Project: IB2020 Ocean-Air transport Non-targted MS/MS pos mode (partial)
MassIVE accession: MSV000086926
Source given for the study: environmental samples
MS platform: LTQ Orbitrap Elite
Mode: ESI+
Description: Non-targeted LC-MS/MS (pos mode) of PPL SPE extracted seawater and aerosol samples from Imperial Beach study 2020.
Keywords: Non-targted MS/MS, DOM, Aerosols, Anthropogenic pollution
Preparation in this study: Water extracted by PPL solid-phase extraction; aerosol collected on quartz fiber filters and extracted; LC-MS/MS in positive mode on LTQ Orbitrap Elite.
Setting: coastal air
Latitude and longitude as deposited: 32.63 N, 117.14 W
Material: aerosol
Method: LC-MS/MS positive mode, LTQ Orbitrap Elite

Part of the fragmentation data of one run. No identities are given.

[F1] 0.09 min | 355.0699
strong (>30%): 91.0570 285.0090 355.0690 303.0207 268.9786 286.9876
medium (5-30%): 73.0467 114.0729 255.2668 84.9247 252.1053 238.8973 294.0799 214.9586 184.9228 119.8718
weak (<5%): 70.1010 61.9283

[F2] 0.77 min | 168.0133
strong (>30%): 144.9972
medium (5-30%): 130.9816 168.0132
weak (<5%): 123.9731 153.9972

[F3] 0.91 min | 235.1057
strong (>30%): 235.1060 151.0387
medium (5-30%): 111.0532 207.0537
weak (<5%): 131.9740 217.1591 217.1214 113.9636 217.0852 193.1220 225.0646 175.1119 163.0275 189.1271

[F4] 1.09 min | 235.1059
strong (>30%): 235.1061 151.0388
medium (5-30%): 111.0533
weak (<5%): 131.9743 217.1586 113.9634 207.0531 217.0848 229.9280 217.1229 159.0724

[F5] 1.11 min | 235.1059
strong (>30%): 235.1059 151.0387
medium (5-30%): 111.0532
weak (<5%): 131.9735 217.1581 179.1064 113.9631 217.0847

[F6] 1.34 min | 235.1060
strong (>30%): 235.1061 151.0387
medium (5-30%): 111.0532
weak (<5%): 131.9740 217.0132 217.1222 217.1582

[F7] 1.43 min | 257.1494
strong (>30%): 240.1225 257.1513 128.0703
medium (5-30%): 222.1128 184.0964 112.0751 239.1377 114.0911 130.0860 111.0440 212.1289 194.1165 113.0594
weak (<5%): 238.9201 224.2049 168.0890 136.8824 204.1031 106.0262 64.9618 78.0190 71.8955

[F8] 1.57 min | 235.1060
strong (>30%): 235.1062 151.0387
medium (5-30%): 111.0533
weak (<5%): 131.9737 217.0130 217.1233 217.1584 175.0743

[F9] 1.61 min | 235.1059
strong (>30%): 235.1060 151.0386
medium (5-30%): 111.0532
weak (<5%): 217.0123 131.9738 217.1225 217.1587 189.0921 189.1635 217.0862

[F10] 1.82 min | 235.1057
strong (>30%): 235.1060 151.0386
medium (5-30%): 111.0532 217.0127
weak (<5%): 217.1591 217.1225 175.1118 189.0909 217.0858 193.1221

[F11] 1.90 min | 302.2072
strong (>30%): 102.0910 240.1217 123.1156
medium (5-30%): 264.1383 257.1478 237.0068 274.8316 192.0250 250.8373 70.8770 60.9674 121.8924 144.0880 134.1456

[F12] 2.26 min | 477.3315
strong (>30%): 250.1602 249.1573 251.1624
medium (5-30%): 308.0474 364.0938 172.9673 64.0512 222.8311 218.8184 102.0283 80.0834
